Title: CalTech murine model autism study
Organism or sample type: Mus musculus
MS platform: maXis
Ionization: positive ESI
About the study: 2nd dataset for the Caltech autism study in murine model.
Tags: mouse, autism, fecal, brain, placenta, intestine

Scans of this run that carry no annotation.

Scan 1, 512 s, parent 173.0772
very strong (50-100%): 173.0767 | medium (4-15%): 130.0540, 153.9550, 132.9475, 125.9584, 156.9744, 131.0690

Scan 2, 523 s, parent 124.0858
very strong (50-100%): 124.0863 | weak (0-4%): 84.0390

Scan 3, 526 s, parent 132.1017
very strong (50-100%): 86.0942, 132.0997, 88.0033 | strong (15-50%): 98.0070, 121.9643, 111.0179, 107.0119, 97.0067, 120.0244

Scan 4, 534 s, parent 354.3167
very strong (50-100%): 331.3056, 354.3214 | strong (15-50%): 313.2968, 131.0874, 184.0736 | medium (4-15%): 331.1018, 332.3061, 349.3130, 75.0297, 147.0723, 89.0424, 95.0143, 216.9119, 317.2017

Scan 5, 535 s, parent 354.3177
very strong (50-100%): 331.3005, 354.3177 | strong (15-50%): 131.0896 | medium (4-15%): 312.8015, 330.9176, 350.3129, 95.0156, 314.2978, 75.0249, 332.2925, 241.9684, 320.7794, 133.9845, 352.1282

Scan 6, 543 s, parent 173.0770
very strong (50-100%): 173.0763 | medium (4-15%): 154.9386, 130.0568, 131.9427

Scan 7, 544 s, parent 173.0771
very strong (50-100%): 173.0778 | strong (15-50%): 151.9391 | medium (4-15%): 153.9417, 169.0164, 155.9732

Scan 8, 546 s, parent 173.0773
very strong (50-100%): 173.0780 | medium (4-15%): 153.1848, 88.0480, 155.9772, 130.0589, 166.9867

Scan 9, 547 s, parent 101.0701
very strong (50-100%): 101.0707 | medium (4-15%): 99.0057

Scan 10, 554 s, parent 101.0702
very strong (50-100%): 101.0694 | medium (4-15%): 89.0016

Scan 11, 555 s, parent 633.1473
very strong (50-100%): 633.1517 | medium (4-15%): 373.0992, 630.4398, 374.0964, 225.0603, 244.8525, 548.0704, 357.0685, 386.7800, 358.0509 | weak (0-4%): 80.9491, 485.7325, 242.8386, 588.6476

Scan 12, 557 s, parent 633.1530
very strong (50-100%): 633.1501 | medium (4-15%): 82.9413, 301.0462, 295.8698, 368.7426, 324.8083, 356.0692, 382.8100, 416.6941, 619.3270, 357.0567 | weak (0-4%): 225.0365, 597.6071, 194.9436

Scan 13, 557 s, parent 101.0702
very strong (50-100%): 101.0691 | strong (15-50%): 98.0072 | medium (4-15%): 97.0279, 89.0017, 79.0190

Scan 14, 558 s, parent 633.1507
very strong (50-100%): 633.1439 | strong (15-50%): 630.4427 | medium (4-15%): 571.3716, 521.9456, 373.0849, 372.1026, 515.8040, 575.2343, 346.7966, 344.8145, 538.6758, 188.0012, 250.9813, 282.8289

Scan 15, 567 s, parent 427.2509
very strong (50-100%): 427.2561 | strong (15-50%): 228.9986, 197.0113, 213.0086, 267.0821, 229.9987, 265.0758 | medium (4-15%): 281.0655, 191.0026, 194.9950, 205.8943, 312.8658, 363.7611, 180.9972

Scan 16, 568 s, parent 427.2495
very strong (50-100%): 427.2526 | strong (15-50%): 213.0059, 194.9943, 197.0061, 425.2854, 228.9974 | medium (4-15%): 276.8438, 425.3365, 168.0377, 215.0212, 124.9467, 307.9273, 265.0316, 82.9446

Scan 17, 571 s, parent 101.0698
very strong (50-100%): 101.0703 | medium (4-15%): 98.0055, 79.0164, 89.0019, 88.0212

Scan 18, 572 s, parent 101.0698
very strong (50-100%): 101.0699 | medium (4-15%): 98.0074, 94.9438, 88.0214

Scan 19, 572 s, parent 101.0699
very strong (50-100%): 101.0690 | medium (4-15%): 98.0069, 97.0264

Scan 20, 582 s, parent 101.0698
very strong (50-100%): 101.0703 | strong (15-50%): 89.0036 | medium (4-15%): 98.0071, 86.9410

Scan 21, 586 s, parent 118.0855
very strong (50-100%): 118.0851 | strong (15-50%): 116.9717 | medium (4-15%): 117.9486, 118.1342, 117.8922 | weak (0-4%): 117.9757

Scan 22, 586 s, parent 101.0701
very strong (50-100%): 101.0701 | medium (4-15%): 98.0061

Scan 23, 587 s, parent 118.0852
very strong (50-100%): 118.0857 | medium (4-15%): 94.9473

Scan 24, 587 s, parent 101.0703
very strong (50-100%): 101.0696 | medium (4-15%): 98.0088

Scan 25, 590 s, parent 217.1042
very strong (50-100%): 217.1058 | medium (4-15%): 135.9220, 80.9455, 176.9505, 151.9418, 159.0683

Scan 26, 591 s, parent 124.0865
very strong (50-100%): 124.0860 | weak (0-4%): 115.9636

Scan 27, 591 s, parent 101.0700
very strong (50-100%): 101.0690 | strong (15-50%): 98.0076 | medium (4-15%): 89.0020

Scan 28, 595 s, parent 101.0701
very strong (50-100%): 101.0686 | strong (15-50%): 98.0087 | medium (4-15%): 97.0086, 97.0286, 88.9954

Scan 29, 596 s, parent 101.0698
very strong (50-100%): 101.0697 | strong (15-50%): 98.0084 | medium (4-15%): 89.0018, 88.9744 | weak (0-4%): 98.9998

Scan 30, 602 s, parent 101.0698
very strong (50-100%): 101.0696 | medium (4-15%): 89.0023, 88.9932

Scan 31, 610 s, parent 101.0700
very strong (50-100%): 101.0697 | strong (15-50%): 100.5105, 100.0747 | medium (4-15%): 100.7535, 101.1068

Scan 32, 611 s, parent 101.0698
very strong (50-100%): 101.0703 | strong (15-50%): 98.0058

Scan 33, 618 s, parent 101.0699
very strong (50-100%): 101.0694 | medium (4-15%): 89.0022, 98.0070 | weak (0-4%): 79.9959, 94.9361

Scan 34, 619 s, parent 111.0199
very strong (50-100%): 97.0089 | strong (15-50%): 100.0105, 106.0137, 109.0169, 88.0022 | medium (4-15%): 98.0096, 101.0086, 107.0059, 93.0036, 106.0297, 87.0042, 97.9985, 84.9354

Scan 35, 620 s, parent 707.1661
very strong (50-100%): 707.1672, 184.0737 | medium (4-15%): 184.8864, 705.4323, 185.0772, 413.9846, 458.3591, 140.0672, 535.6644, 534.7160, 624.8004, 703.5590, 324.9223, 446.7990

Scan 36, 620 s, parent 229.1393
very strong (50-100%): 229.1422 | medium (4-15%): 149.0900, 85.0991, 149.0727, 165.9667, 184.8887, 119.9720, 166.9815, 186.9986, 211.1671, 145.9293

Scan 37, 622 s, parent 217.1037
very strong (50-100%): 217.1023 | medium (4-15%): 80.9513, 82.9441, 170.9264, 174.9591, 133.9291, 176.9542

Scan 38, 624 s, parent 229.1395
very strong (50-100%): 229.1405 | strong (15-50%): 163.9598, 186.9838 | medium (4-15%): 184.8919, 119.9732, 179.1443, 82.9364, 159.9473, 181.9729

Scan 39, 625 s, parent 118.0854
very strong (50-100%): 118.0847 | medium (4-15%): 75.9477

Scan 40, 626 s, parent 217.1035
very strong (50-100%): 217.1039 | strong (15-50%): 80.9479 | medium (4-15%): 90.9760, 175.9965 | weak (0-4%): 177.1081, 215.0857

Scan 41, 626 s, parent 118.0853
very strong (50-100%): 118.0862 | medium (4-15%): 76.9320

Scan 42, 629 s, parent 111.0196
very strong (50-100%): 97.0089, 106.0158 | strong (15-50%): 109.0202, 88.0034 | medium (4-15%): 107.0120 | weak (0-4%): 104.9562

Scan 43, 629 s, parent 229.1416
very strong (50-100%): 229.1400 | medium (4-15%): 211.1320, 186.9785, 206.9280, 172.0795, 213.0992, 123.1132, 149.0701, 184.8811, 148.0856

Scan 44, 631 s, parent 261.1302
very strong (50-100%): 261.1304 | medium (4-15%): 193.8860, 220.1530, 80.9497, 220.8557, 214.1240, 208.8919, 245.1839, 116.9700, 218.8488 | weak (0-4%): 218.8709

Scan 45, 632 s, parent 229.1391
very strong (50-100%): 229.1418 | strong (15-50%): 124.0920 | medium (4-15%): 145.9545, 82.9456, 182.8945, 120.9736

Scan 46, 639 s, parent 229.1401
very strong (50-100%): 229.1425 | medium (4-15%): 162.9734, 165.9761, 187.9040, 129.9696, 184.8881, 186.9632, 119.9715, 145.9509, 164.9152

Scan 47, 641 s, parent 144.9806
very strong (50-100%): 121.9651, 144.9808 | medium (4-15%): 131.9652, 80.9404, 86.0968, 117.9305, 117.9631, 119.9714, 135.9724, 133.9555, 117.9810 | weak (0-4%): 122.0244

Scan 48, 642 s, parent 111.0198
very strong (50-100%): 106.0148, 97.0093 | strong (15-50%): 98.0041, 100.0137, 109.0185, 99.0108, 83.9961, 88.0063 | medium (4-15%): 108.9924, 97.9508, 88.0926, 98.9635, 108.0684

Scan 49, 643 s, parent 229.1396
very strong (50-100%): 229.1393 | medium (4-15%): 172.0855, 211.1230, 186.9750, 130.1274, 175.0078, 190.8978, 181.9706

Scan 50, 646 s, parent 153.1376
very strong (50-100%): 153.1384 | medium (4-15%): 126.0650

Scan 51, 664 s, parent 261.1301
very strong (50-100%): 261.1282 | strong (15-50%): 80.9465, 200.8665 | medium (4-15%): 175.0355, 244.1214, 254.8983, 255.9039, 90.9705, 246.0131, 220.8744, 116.9704, 217.1459, 163.0862, 243.8885

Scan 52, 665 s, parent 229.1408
very strong (50-100%): 229.1395 | strong (15-50%): 184.8877 | medium (4-15%): 80.9530, 108.0465, 163.9644, 187.1005, 90.9793, 174.9901, 162.9962, 173.0836, 186.9519

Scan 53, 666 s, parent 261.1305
very strong (50-100%): 261.1297 | medium (4-15%): 203.0951, 147.0356, 213.9713, 133.9794, 219.0619, 239.9751, 259.1052

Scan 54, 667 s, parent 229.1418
very strong (50-100%): 229.1405 | medium (4-15%): 137.1003, 195.0273, 80.9468, 141.9838, 163.9603 | weak (0-4%): 204.9814

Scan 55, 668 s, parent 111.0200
very strong (50-100%): 106.0153, 97.0096, 109.0158 | strong (15-50%): 88.0025, 87.9795, 101.0173, 87.0066, 93.9999, 100.0128, 96.9910, 104.9397, 78.0010 | medium (4-15%): 99.8537, 107.9407

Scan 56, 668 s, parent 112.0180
very strong (50-100%): 97.0091 | strong (15-50%): 109.0161, 106.0134, 98.0079 | medium (4-15%): 89.0008, 107.0118, 88.0062, 104.9452, 89.9523, 89.9982, 101.9449, 103.8976, 105.9909, 104.8543

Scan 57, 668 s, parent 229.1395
very strong (50-100%): 229.1409 | medium (4-15%): 163.9596, 86.0645, 184.8887, 164.9646

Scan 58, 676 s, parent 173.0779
very strong (50-100%): 173.0776 | medium (4-15%): 130.0563, 171.0633, 98.0349, 169.9459, 89.8983

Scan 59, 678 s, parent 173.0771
very strong (50-100%): 173.0764 | medium (4-15%): 130.0624

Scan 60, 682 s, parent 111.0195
very strong (50-100%): 97.0093 | strong (15-50%): 106.0146, 103.0561 | medium (4-15%): 109.0186, 88.0061, 93.0433, 102.9585, 107.0101, 101.9463
